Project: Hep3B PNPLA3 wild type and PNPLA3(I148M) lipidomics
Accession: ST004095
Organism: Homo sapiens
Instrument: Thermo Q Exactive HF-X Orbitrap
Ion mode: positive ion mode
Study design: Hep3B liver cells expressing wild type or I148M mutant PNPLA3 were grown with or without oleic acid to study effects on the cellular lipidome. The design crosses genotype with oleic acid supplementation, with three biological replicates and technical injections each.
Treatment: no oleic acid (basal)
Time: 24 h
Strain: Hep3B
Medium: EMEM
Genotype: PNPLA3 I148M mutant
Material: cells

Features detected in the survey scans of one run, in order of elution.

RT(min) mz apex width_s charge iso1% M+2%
16.45 1263.1399 9.2e5 4 1 94 44
16.45 623.5601 7.0e5 5 - - -
16.45 870.6849 5.9e5 39 - - -
16.47 1153.8289 5.5e6 5 1 74 30
16.47 1294.1112 3.5e6 4 1 81 42
16.47 832.6210 2.2e6 5 1 53 -
16.47 632.6333 1.8e6 6 1 40 -
16.47 1118.7913 1.4e6 6 1 68 -
16.47 815.6367 1.0e6 12 - - -
16.48 1158.7843 3.7e6 5 1 65 29
16.48 687.5326 3.5e6 5 1 42 16
16.48 631.5650 2.6e6 5 1 54 -
16.48 1320.1254 7.6e5 5 1 124 47
16.49 862.6306 1.1e6 6 1 63 -
16.51 790.6863 3.1e6 15 1 27 -
16.51 648.6279 2.3e6 5 1 44 -
16.51 820.6618 1.9e6 8 1 56 19
16.51 630.6180 1.8e6 5 1 41 -
16.51 670.6076 8.4e5 5 1 52 -
16.53 579.5343 7.7e6 5 1 39 9
16.53 313.2734 6.7e6 9 1 23 -
16.53 780.6707 2.9e6 6 1 55 17
16.53 656.5950 2.8e6 6 - - -
16.53 1253.1332 1.0e6 5 1 78 43
16.54 616.6025 7.8e6 5 1 45 17
16.54 635.5009 4.8e6 5 1 45 13
16.54 339.2891 3.2e6 10 1 24 -
16.54 830.7077 2.5e6 5 1 40 12
16.54 1211.1096 1.8e6 5 1 104 48
16.54 1237.1250 1.1e6 5 1 90 42
16.54 1232.0389 1.0e6 4 1 74 37
16.54 678.6504 8.0e5 7 - - -
16.54 965.8634 7.4e5 8 1 77 -
16.56 1242.0805 5.9e6 6 1 81 37
16.56 854.7072 2.2e6 6 1 55 14
16.56 1293.8765 8.9e5 6 1 75 37
16.60 732.5896 7.3e5 8 1 48 -
16.63 826.6306 1.9e6 8 1 52 15
16.63 758.6055 1.7e6 10 1 50 -
16.63 692.6177 6.0e5 8 - - -
16.66 580.6024 1.7e6 5 1 39 -
16.68 918.6946 9.4e5 17 1 73 40
16.68 684.6500 7.2e5 5 - - -
16.69 850.6295 1.5e6 6 1 66 -
16.69 654.6101 1.0e6 5 1 44 -
16.69 831.6629 6.1e5 36 - - -
16.71 1318.2322 7.2e6 5 1 86 41
16.71 686.5845 4.4e6 5 1 39 13
16.71 612.6073 3.0e6 5 1 41 11
16.71 974.7490 2.6e6 5 1 64 16
16.71 1296.2504 2.4e6 5 1 102 46
16.71 264.2683 1.0e6 5 - - -
16.71 676.6711 9.4e5 6 1 53 -
16.71 1302.2470 8.8e5 5 1 82 -
16.71 654.6405 8.4e5 7 1 45 -
16.71 706.6814 7.7e5 5 - - -
16.71 895.6973 6.5e5 24 - - -
16.74 856.6782 1.6e6 20 1 54 -
16.75 808.6209 3.4e6 6 1 56 10
16.77 947.9108 3.7e6 7 1 62 22
16.77 1011.9164 2.7e6 7 1 74 29
16.77 838.6308 2.2e6 6 1 53 23
16.77 989.8615 1.8e6 6 1 78 29
16.77 1026.9476 6.0e5 5 - - -
16.78 829.6961 2.4e6 5 1 22 26
16.78 810.6816 1.5e6 5 1 56 -
16.80 823.6665 2.0e6 17 1 48 -
16.81 760.6207 6.4e5 9 1 52 -
16.84 838.7123 6.5e6 5 1 53 16
16.84 860.6941 1.9e6 5 1 59 13
16.84 820.7028 1.7e6 6 1 51 20
16.84 902.6605 7.7e5 8 1 43 -
16.86 628.5995 1.7e6 5 1 52 -
16.86 650.6572 1.5e6 5 1 39 -
16.88 666.6521 4.5e6 6 1 44 10
16.88 660.5691 1.7e6 5 1 46 13
16.88 1266.2019 1.4e6 5 1 87 -
16.88 586.5923 1.3e6 5 1 31 -
16.88 634.6133 7.6e5 5 1 53 -
16.90 674.6451 2.0e6 6 1 48 -
16.90 656.6341 1.5e6 6 1 43 -
16.90 696.6261 1.5e6 6 1 56 -
16.90 826.6678 8.6e5 54 - - -
16.90 697.6607 7.7e5 6 1 53 -
16.90 714.6894 7.1e5 8 1 55 -
16.90 671.5590 6.5e5 5 1 48 -
16.93 729.6601 2.5e6 157 - - -
16.93 707.4907 7.0e5 47 1 40 -
16.93 1150.8187 6.9e5 8 1 60 -
16.95 1054.2970 3.9e6 5 1 102 104
16.95 1102.8041 6.5e5 11 1 56 27
16.95 1081.3081 6.3e5 5 1 99 110
16.96 892.6783 1.1e6 34 - - -
16.98 828.6475 6.4e6 8 1 51 23
16.98 636.6289 1.5e6 6 - - -
16.98 800.6513 1.3e6 22 - - -
17.01 799.6395 8.7e5 7 - - -
17.04 751.5635 1.0e6 7 1 48 -
17.04 768.6714 9.8e5 6 1 57 -
17.04 773.6215 8.5e5 6 - - -
